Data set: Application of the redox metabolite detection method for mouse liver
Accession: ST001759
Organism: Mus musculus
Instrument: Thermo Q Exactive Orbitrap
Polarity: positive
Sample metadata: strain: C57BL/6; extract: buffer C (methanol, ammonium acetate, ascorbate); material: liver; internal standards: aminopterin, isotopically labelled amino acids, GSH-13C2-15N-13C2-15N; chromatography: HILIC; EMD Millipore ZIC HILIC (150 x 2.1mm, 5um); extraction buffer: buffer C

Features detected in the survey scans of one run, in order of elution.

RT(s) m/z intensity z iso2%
216 188.067 2.6e5 - -
216 271.074 1.7e5 - -
216 156.040 1.6e5 - -
216 199.046 6.9e4 - -
216 234.133 3.7e4 - -
216 253.054 3.7e4 - -
217 101.060 4.0e4 - -
217 463.147 3.5e4 - -
217 780.706 3.3e4 - -
219 319.138 7.7e4 - -
219 846.752 3.5e4 - -
219 811.756 3.3e4 - -
219 422.384 3.0e4 - -
219 220.199 2.9e4 - -
220 185.092 1.3e5 - -
220 201.087 4.3e4 - -
220 738.660 4.1e4 - -
220 220.182 3.0e4 - -
222 190.050 5.0e4 - -
222 124.039 4.2e4 - -
222 209.102 4.0e4 - -
222 806.722 3.3e4 - -
222 863.787 3.1e4 - -
222 305.171 3.0e4 - -
222 103.956 2.9e4 - -
223 403.232 1.7e5 - -
223 850.784 1.4e5 - -
223 231.134 8.8e4 - -
223 306.111 7.6e4 - -
223 351.169 4.7e4 - -
223 369.351 4.3e4 - -
223 250.051 3.8e4 - -
223 477.398 3.6e4 - -
223 300.289 3.6e4 - -
223 865.803 3.4e4 - -
223 270.315 3.4e4 - -
223 174.112 2.9e4 - -
223 256.073 2.4e4 - -
225 142.086 2.3e5 - -
225 297.144 1.8e5 1 -
225 905.835 1.2e5 - -
225 730.166 1.2e5 - -
225 620.436 1.0e5 - -
225 836.768 8.2e4 - -
225 169.061 6.4e4 - -
225 192.168 5.6e4 - -
225 821.741 4.0e4 - -
225 252.079 3.9e4 - -
225 116.107 3.5e4 - -
225 280.162 2.9e4 - -
226 492.405 1.6e5 - -
226 808.738 7.1e4 - -
226 113.071 6.2e4 - -
226 426.210 3.7e4 - -
226 283.103 3.6e4 - -
226 159.157 3.4e4 - -
226 116.071 3.4e4 - -
226 244.933 3.3e4 - -
226 616.478 3.3e4 - -
226 177.055 3.1e4 - -
228 374.063 7.4e4 - -
228 178.152 4.1e4 - -
228 107.070 3.2e4 - -
228 164.067 3.2e4 - -
229 118.123 1.2e5 - -
229 139.123 6.6e4 - -
229 852.798 5.9e4 - -
229 399.127 5.7e4 - -
229 214.180 5.5e4 - -
229 291.253 5.0e4 - -
229 186.185 3.8e4 - -
229 404.236 3.6e4 - -
229 319.284 3.2e4 - -
229 172.141 3.1e4 - -
229 329.159 3.1e4 - -
229 708.511 2.9e4 - -
231 240.102 1.9e5 1 -
231 876.800 1.8e5 1 -
231 232.149 1.3e5 - -
231 127.087 9.7e4 - -
231 874.784 9.1e4 - -
231 431.384 9.0e4 - -
231 232.142 8.5e4 - -
231 155.081 6.7e4 - -
231 173.081 5.2e4 - -
231 85.028 4.8e4 - -
231 173.119 4.8e4 - -
231 232.170 4.4e4 - -
231 138.055 3.4e4 - -
231 137.071 3.1e4 - -
231 926.814 3.0e4 - -
231 188.130 2.9e4 - -
232 269.160 9.5e4 - -
232 131.034 4.8e4 - -
232 795.725 4.2e4 - -
232 151.061 3.5e4 - -
232 731.169 3.0e4 - -
232 102.055 2.7e4 - -
234 257.077 1.2e5 - -
234 357.283 3.9e4 - -
235 278.269 3.7e4 - -
237 904.831 2.1e5 - -
237 232.145 9.9e4 - -
237 932.860 8.1e4 1 -
237 796.737 7.8e4 - -
237 332.206 5.4e4 - -
237 809.741 4.1e4 - -
237 322.258 3.9e4 - -
237 410.186 3.8e4 - -
237 183.102 3.3e4 - -
237 208.191 3.0e4 - -
237 828.550 2.5e4 - -
238 464.373 2.5e5 - -
238 825.772 4.3e4 - -
238 334.338 4.0e4 - -
238 312.130 3.6e4 - -
238 242.284 3.5e4 - -
238 157.134 3.3e4 - -
238 336.105 3.1e4 - -
238 305.303 3.0e4 - -
240 189.123 1.4e5 - -
240 214.253 4.7e4 - -
240 289.273 4.5e4 - -
240 150.027 4.2e4 - -
240 792.706 3.8e4 - -
240 212.090 3.6e4 - -
240 226.159 3.2e4 - -
240 463.147 3.2e4 - -
241 879.819 6.9e4 1 -
241 378.357 3.6e4 - -
243 407.269 2.8e5 - -
243 903.819 1.6e5 - -
243 573.491 1.4e5 - -
243 343.113 5.4e4 - -
243 326.378 4.1e4 - -
243 233.174 3.5e4 - -
243 115.075 3.5e4 - -
243 123.117 3.4e4 - -
243 839.787 3.3e4 - -
243 446.399 3.3e4 - -
243 191.111 3.2e4 - -
243 158.081 3.1e4 - -
243 853.802 3.1e4 - -
244 245.113 8.9e4 - -
244 174.992 3.6e4 - -
246 219.134 9.7e4 - -
246 173.165 6.7e4 - -
246 143.040 3.6e4 - -
246 143.107 2.6e4 - -
247 253.093 4.4e4 - -
247 290.196 3.6e4 - -
247 244.933 2.4e4 - -
249 210.043 1.6e5 - -
249 268.104 1.2e5 - -
249 296.135 8.2e4 - -
249 262.176 6.9e4 - -
249 230.140 6.8e4 - -
249 199.108 4.8e4 - -
249 191.067 4.2e4 - -
249 444.308 4.1e4 - -
249 285.200 3.9e4 - -
249 682.597 3.7e4 - -
249 74.060 3.6e4 - -
249 797.740 3.4e4 - -
249 629.553 3.3e4 - -
249 685.615 3.3e4 - -
249 493.350 3.2e4 - -
249 290.207 2.8e4 - -
249 103.956 2.7e4 - -
250 273.059 4.2e4 - -
250 186.185 3.3e4 - -
250 657.585 3.1e4 - -
250 298.096 2.9e4 - -
250 288.253 2.8e4 - -
250 206.048 2.8e4 - -
252 205.137 3.9e4 - -
252 865.802 3.7e4 - -
252 74.099 3.3e4 - -
252 253.180 3.0e4 - -
252 138.091 2.8e4 - -
253 392.287 1.2e5 - -
253 201.087 3.7e4 - -
255 134.027 6.3e4 - -
255 838.782 5.5e4 - -
255 157.134 4.3e4 - -
256 180.087 2.6e5 - -
256 146.980 2.4e5 - -
256 242.100 2.4e5 - -
256 448.290 1.7e5 - -
256 931.851 1.2e5 - -
256 202.107 9.6e4 - -
256 260.160 8.7e4 - -
256 162.998 7.2e4 - -
256 284.079 6.4e4 - -
256 160.133 5.0e4 - -
256 159.149 4.5e4 - -
256 258.108 4.0e4 - -
256 252.159 3.8e4 - -
256 229.235 3.7e4 - -
256 907.849 3.7e4 - -
